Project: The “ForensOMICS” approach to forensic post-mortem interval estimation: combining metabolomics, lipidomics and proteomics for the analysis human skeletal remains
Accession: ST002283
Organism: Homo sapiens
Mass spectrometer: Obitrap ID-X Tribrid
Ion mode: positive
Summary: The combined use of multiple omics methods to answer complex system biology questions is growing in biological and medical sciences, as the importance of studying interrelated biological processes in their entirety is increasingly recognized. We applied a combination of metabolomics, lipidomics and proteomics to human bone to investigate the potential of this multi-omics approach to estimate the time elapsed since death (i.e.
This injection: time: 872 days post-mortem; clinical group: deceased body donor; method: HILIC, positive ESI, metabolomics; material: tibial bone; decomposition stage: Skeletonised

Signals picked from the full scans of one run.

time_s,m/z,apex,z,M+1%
7,581.7010,1.5e5,-,-
7,261.1301,6.9e4,-,-
7,924.6402,5.4e4,-,-
7,680.8047,5.0e4,-,-
7,909.6189,4.3e4,-,-
7,727.5247,4.3e4,-,-
17,173.4583,2.0e5,-,-
17,612.4242,8.2e4,-,-
17,627.4343,5.7e4,-,-
18,524.7071,7.2e4,-,-
22,525.0416,4.2e4,-,-
22,173.4612,2.4e5,-,-
22,682.9970,1.5e5,-,-
22,611.3861,1.2e5,-,-
22,594.9445,1.1e5,-,-
22,469.8614,1.0e5,-,-
22,612.5025,9.3e4,-,-
22,640.4024,8.0e4,-,-
22,305.1561,7.7e4,-,-
22,666.4672,7.5e4,-,-
22,622.3937,7.1e4,-,-
22,582.3696,6.5e4,-,-
22,543.3381,6.5e4,2,54
22,349.1825,6.3e4,-,-
22,798.4980,5.1e4,-,-
22,401.7629,5.1e4,-,-
22,446.2582,4.8e4,-,-
22,702.2116,4.8e4,-,-
22,303.8827,4.7e4,-,-
22,453.4150,4.5e4,-,-
22,277.1899,4.4e4,-,-
22,655.4128,4.4e4,-,-
25,822.0700,1.6e5,-,-
25,858.5995,9.8e4,-,-
25,885.5473,5.0e4,2,59
25,910.1201,4.9e4,-,-
25,611.7209,4.8e4,-,-
25,642.1099,4.6e4,-,-
25,844.5835,4.6e4,-,-
25,924.6383,4.3e4,-,-
25,710.4936,4.3e4,-,-
33,173.4619,7.0e4,-,-
33,585.4429,4.4e4,-,-
35,577.8667,8.4e4,-,-
35,629.4692,4.6e4,-,-
35,655.4125,4.4e4,-,-
35,284.2058,6.0e4,-,-
38,708.5095,1.6e5,-,-
38,717.5211,6.9e4,-,-
38,598.0839,5.9e4,-,-
38,651.9836,4.9e4,-,-
38,886.0490,4.7e4,-,-
38,466.4090,4.3e4,-,-
38,924.6382,4.2e4,-,-
39,416.2847,4.8e4,-,-
39,519.0410,4.7e4,-,-
39,173.4590,2.2e5,-,-
39,328.2320,1.1e5,-,-
39,372.2589,8.6e4,-,-
39,637.1123,7.4e4,-,-
39,673.4950,5.5e4,-,-
39,582.5914,5.3e4,-,-
39,527.4335,4.8e4,-,-
39,655.0776,4.8e4,-,-
39,783.5593,4.7e4,-,-
39,844.5848,4.4e4,-,-
42,173.4590,1.8e5,-,-
44,538.3433,9.7e4,-,-
44,127.0579,5.6e4,-,-
46,902.1239,1.0e5,-,-
46,479.6427,4.5e4,-,-
47,173.4588,1.8e5,-,-
47,749.0359,9.8e4,-,-
47,709.5129,6.9e4,-,-
47,798.4988,4.9e4,-,-
47,489.8148,4.3e4,-,-
51,640.7366,4.3e4,-,-
52,511.3256,1.2e5,-,-
52,611.3856,1.2e5,-,-
52,844.0822,1.1e5,-,-
52,173.4612,1.1e5,-,-
52,445.2873,1.1e5,-,-
52,622.4389,1.1e5,-,-
52,793.0608,8.5e4,-,-
52,612.4242,8.4e4,-,-
52,921.6870,7.4e4,-,-
52,864.5332,7.3e4,-,-
52,479.6419,7.1e4,-,-
52,902.6243,6.9e4,-,-
52,842.0213,6.6e4,-,-
52,460.3105,5.9e4,-,-
52,422.3832,5.8e4,-,-
52,624.9551,5.2e4,-,-
52,578.7452,5.2e4,-,-
52,859.0995,5.0e4,-,-
52,661.4852,4.8e4,-,-
52,906.6955,4.6e4,-,-
52,364.3414,4.3e4,-,-
53,841.5201,7.1e4,-,-
53,945.6484,4.2e4,-,-
60,173.4620,1.2e5,-,-
60,836.5862,1.2e5,-,-
60,612.7588,7.7e4,-,-
60,665.7944,6.3e4,-,-
60,776.4840,6.0e4,-,-
60,240.1798,5.9e4,-,-
60,672.4088,4.7e4,-,-
60,595.3691,4.3e4,-,-
63,173.4597,2.1e5,-,-
63,493.6491,1.8e5,-,-
63,607.4278,1.5e5,-,-
63,583.0741,1.4e5,-,-
63,651.7882,5.9e4,-,-
63,622.3944,5.6e4,-,-
63,474.2892,4.3e4,-,-
65,471.7948,3.3e5,-,-
65,492.8152,1.0e5,-,-
65,453.7845,9.5e4,-,-
65,512.8209,9.5e4,-,-
65,469.7988,7.1e4,-,-
65,521.7711,4.9e4,-,-
67,539.0479,1.4e5,-,-
67,508.9932,1.0e5,-,-
67,651.4541,7.3e4,-,-
67,735.0208,7.2e4,-,-
67,923.6350,6.8e4,-,-
67,668.9818,5.8e4,-,-
67,519.0412,5.6e4,-,-
67,525.0409,5.4e4,-,-
69,570.4559,8.8e4,-,-
69,583.4084,8.5e4,-,-
69,284.2058,7.6e4,-,-
69,464.2982,7.0e4,-,-
69,757.0336,6.7e4,-,-
69,305.1560,5.7e4,-,-
69,732.4592,5.7e4,-,-
69,655.0772,5.3e4,3,81
69,745.5835,5.3e4,-,-
69,600.3817,4.7e4,-,-
69,583.7427,4.3e4,-,-
69,613.0925,4.3e4,-,-
74,173.4602,1.7e5,-,-
74,611.0513,1.1e5,3,91
74,820.0097,9.0e4,-,-
74,822.5702,8.5e4,-,-
74,710.4463,8.0e4,-,-
74,865.5940,7.8e4,-,-
74,464.6327,5.7e4,-,-
74,364.3413,4.7e4,-,-
74,864.0347,4.7e4,-,-
74,885.5476,4.4e4,2,70
84,524.7071,6.0e4,-,-
84,569.0676,5.1e4,-,-
84,657.5327,4.4e4,-,-
85,775.4825,9.4e4,-,-
90,616.9579,9.4e4,-,-
90,819.5078,9.2e4,1,40
90,553.0191,9.0e4,-,-
90,640.4017,6.4e4,-,-
90,655.4116,5.0e4,-,-
90,705.5119,5.0e4,-,-
90,779.0461,5.0e4,-,-
90,564.0702,4.6e4,-,-
93,778.5450,1.2e5,-,-
93,879.6097,1.1e5,-,-
93,493.9837,9.9e4,-,-
93,843.5798,9.2e4,-,-
93,408.3675,8.5e4,-,-
93,508.9933,7.4e4,-,-
93,305.1560,7.3e4,-,-
93,554.3915,6.7e4,-,-
93,580.9292,6.6e4,-,-
93,636.4443,6.5e4,3,162
93,538.3438,6.0e4,-,-
93,924.1362,6.0e4,-,-
93,464.2983,5.9e4,-,-
93,626.0603,5.6e4,-,-
93,866.0954,5.5e4,-,-
93,539.7163,5.2e4,-,-
93,483.4074,4.9e4,-,-
93,627.0992,4.9e4,-,-
93,837.0877,4.4e4,-,-
93,401.7629,4.4e4,-,-
93,744.4507,4.4e4,-,-
93,527.4340,4.2e4,-,-
94,687.4325,1.8e5,1,33
94,731.4563,1.5e5,-,-
94,892.5390,6.1e4,-,-
94,792.6029,3.0e5,-,-
94,523.3339,1.7e5,-,-
94,563.7358,1.5e5,-,-
94,611.0515,8.4e4,-,-
94,902.1239,8.2e4,-,-
94,567.6938,6.9e4,-,-
94,492.3761,6.0e4,-,-
94,887.6049,5.2e4,-,-
94,420.3185,4.3e4,-,-
95,819.5088,7.8e4,-,-
95,850.2479,6.0e4,1,62
95,582.3693,5.8e4,-,-
95,491.2903,4.7e4,-,-
96,737.5436,7.7e4,-,-
96,776.2300,6.1e4,-,-
96,981.2757,5.8e4,1,77
96,762.5550,4.6e4,-,-
97,750.5189,6.9e4,1,67
97,758.2190,3.0e5,1,72
97,750.4050,2.1e5,1,52
97,832.2378,1.5e5,-,-
97,833.2387,1.4e5,1,66
97,663.3853,9.3e4,-,-
97,706.4927,8.5e4,-,-
97,906.2553,7.9e4,1,74
97,651.1190,7.5e4,-,-
97,702.2117,7.1e4,1,62
97,764.5337,6.2e4,-,-
97,149.2130,5.8e4,-,-
97,170.1181,5.4e4,-,-
97,840.1237,4.9e4,-,-
97,170.1224,4.8e4,-,-
97,763.5594,4.6e4,-,-
97,149.2166,4.3e4,-,-
98,628.1929,9.6e4,1,60
98,707.4908,7.0e4,-,-
98,702.4107,4.9e4,-,-
98,980.2753,4.4e4,-,-
98,736.5404,1.5e5,-,-
98,644.4894,1.2e5,-,-
98,623.8010,6.8e4,3,120
98,684.4909,5.7e4,-,-
99,536.4510,8.5e4,-,-
99,371.1006,7.9e4,-,-
99,623.3842,7.4e4,-,-
99,554.1744,7.0e4,-,-
99,492.4247,6.6e4,-,-
100,563.5013,4.9e5,1,34
100,726.5708,4.7e5,1,38
100,475.2962,4.7e5,-,-
100,624.5398,4.1e5,1,52
100,586.4372,3.7e5,1,57
100,651.5288,3.1e5,-,-
100,770.6337,3.1e5,-,-
100,934.6367,2.7e5,1,78
100,473.3185,2.3e5,-,-
100,371.3155,2.2e5,-,-
100,709.4430,2.0e5,-,-
100,581.5129,1.9e5,-,-
100,858.6860,1.6e5,-,-
100,564.5335,1.3e5,-,-
100,508.4201,1.3e5,-,-
101,599.4645,5.5e5,-,-
101,770.5963,5.4e5,1,43
101,814.6221,5.1e5,-,-
101,830.6546,5.0e5,1,46
101,844.6695,5.0e5,1,40
101,403.2320,4.8e5,-,-
101,522.4715,4.6e5,-,-
101,682.5451,4.4e5,-,-
101,814.0717,3.6e5,-,-
101,698.5396,3.5e5,-,-
101,478.4458,3.2e5,-,-
101,726.6076,3.1e5,-,-
101,654.5155,2.9e5,-,-
101,603.4947,2.7e5,-,-
101,535.4701,2.6e5,-,-
101,814.6601,2.6e5,1,50
101,770.5484,2.6e5,-,-
101,597.4484,2.3e5,-,-
101,667.5250,1.8e5,-,-
101,386.3415,1.8e5,-,-
101,522.4348,1.8e5,-,-
101,731.4563,1.8e5,-,-
101,889.6994,1.6e5,-,-
101,149.0228,1.5e5,-,-
101,471.7949,1.4e5,-,-
101,712.5565,1.2e5,-,-
101,279.1581,1.1e5,-,-
101,624.5048,9.2e4,-,-
102,526.3931,4.5e5,-,-
103,586.5011,5.2e5,-,-
103,521.4184,5.1e5,-,-
103,228.1949,5.1e5,-,-
103,350.3411,5.1e5,-,-
103,830.6160,5.0e5,-,-
103,946.7002,5.0e5,1,60
103,786.5910,5.0e5,1,38
103,551.4652,4.8e5,-,-
103,742.5651,4.8e5,-,-
103,361.2213,4.8e5,-,-
103,417.0962,4.7e5,-,-
103,609.4906,4.7e5,-,-
103,874.6420,4.7e5,-,-
103,758.5964,4.5e5,-,-
103,614.9475,4.3e5,-,-
103,835.5830,4.3e5,2,63
103,563.4280,4.0e5,-,-
103,523.4337,4.0e5,-,-
103,531.4398,4.0e5,-,-
103,598.4656,4.0e5,-,-
103,391.3413,3.7e5,-,-
103,755.5292,3.7e5,-,-
103,712.0045,3.7e5,-,-
103,635.4773,3.6e5,-,-
103,226.1793,3.6e5,-,-
103,389.3622,3.5e5,-,-
103,888.6954,3.4e5,-,-
103,548.4067,3.4e5,2,54
103,582.4701,3.4e5,-,-
103,815.6263,3.2e5,-,-
103,649.4628,3.1e5,-,-
103,919.6736,2.9e5,-,-
103,652.5115,2.6e5,-,-
103,962.6943,2.4e5,-,-
103,646.4662,2.4e5,-,-
103,964.7079,2.3e5,-,-
103,270.2783,2.2e5,-,-
103,874.6817,2.0e5,-,-
103,636.5178,1.9e5,-,-
103,566.4759,1.9e5,-,-
103,538.5174,1.8e5,-,-
103,876.6514,1.6e5,-,-
103,624.4530,1.6e5,-,-
103,556.4577,2.7e5,-,-
103,155.0462,2.6e5,-,-
103,630.5234,2.2e5,-,-
105,398.3260,5.5e5,-,-
105,439.3410,5.5e5,-,-
105,370.3313,5.3e5,-,-
105,347.3148,5.1e5,-,-
105,354.3360,5.1e5,-,-
105,161.1319,4.9e5,-,-
105,347.2572,4.9e5,-,-
105,600.4273,4.9e5,2,76
105,402.2996,4.9e5,-,-
105,343.2262,4.8e5,-,-
105,307.2623,4.7e5,-,-
105,680.9866,4.7e5,-,-
105,430.3306,4.5e5,-,-
105,377.3045,4.5e5,-,-
105,378.3574,4.4e5,-,-
105,813.5703,4.4e5,-,-
105,457.3500,4.3e5,-,-
105,918.6680,4.2e5,-,-
105,428.3150,4.2e5,-,-
105,688.4822,4.1e5,-,-
105,440.3363,4.0e5,-,-
105,384.3102,3.9e5,-,-
105,408.3100,3.8e5,-,-
105,379.3202,3.8e5,-,-
105,542.4035,3.6e5,-,-
105,355.2817,3.6e5,-,-
105,390.2996,3.6e5,-,-
105,341.2675,3.5e5,-,-
105,209.1529,3.5e5,-,-
105,453.3573,3.4e5,-,-
105,495.4034,3.4e5,-,-
105,711.5030,3.2e5,-,-
105,151.0959,3.2e5,-,-
105,364.3414,3.2e5,-,-
105,578.4158,3.2e5,-,-
105,365.3047,3.0e5,-,-
105,419.3148,2.9e5,-,-
105,427.3392,2.8e5,-,-
105,421.3307,2.8e5,-,-
105,231.2100,2.4e5,-,-
105,395.3150,2.4e5,-,-
105,536.4295,2.3e5,-,-
105,514.3723,5.5e5,-,-
105,154.1221,5.2e5,-,-
105,305.2676,4.6e5,-,-
105,370.2946,4.3e5,-,-
105,570.4193,4.1e5,-,-
105,404.3144,3.6e5,-,-
105,603.4224,3.6e5,-,-
105,325.2365,3.1e5,-,-
105,565.4439,3.0e5,-,-
105,403.3565,2.5e5,-,-
105,454.3521,2.4e5,-,-
105,475.3772,1.9e5,-,-
106,336.3099,3.3e5,-,-
106,177.1268,3.3e5,-,-
106,297.2052,3.0e5,-,-
107,291.2521,4.3e5,-,-
107,622.4408,3.7e5,-,-
107,540.4094,2.8e5,-,-
107,211.1321,5.3e5,-,-
107,125.0956,4.7e5,-,-
107,249.2051,3.5e5,-,-
107,255.2310,2.5e5,-,-
107,282.2501,2.2e5,-,-
108,356.3152,5.5e5,-,-
108,538.3725,5.5e5,-,-
108,658.4844,5.3e5,-,-
108,674.4816,5.3e5,-,-
108,606.4713,5.3e5,-,-
108,300.2888,4.9e5,-,-
108,358.2945,4.7e5,-,-
108,292.2262,4.7e5,-,-
108,584.4344,4.6e5,-,-
108,330.2038,4.5e5,-,-
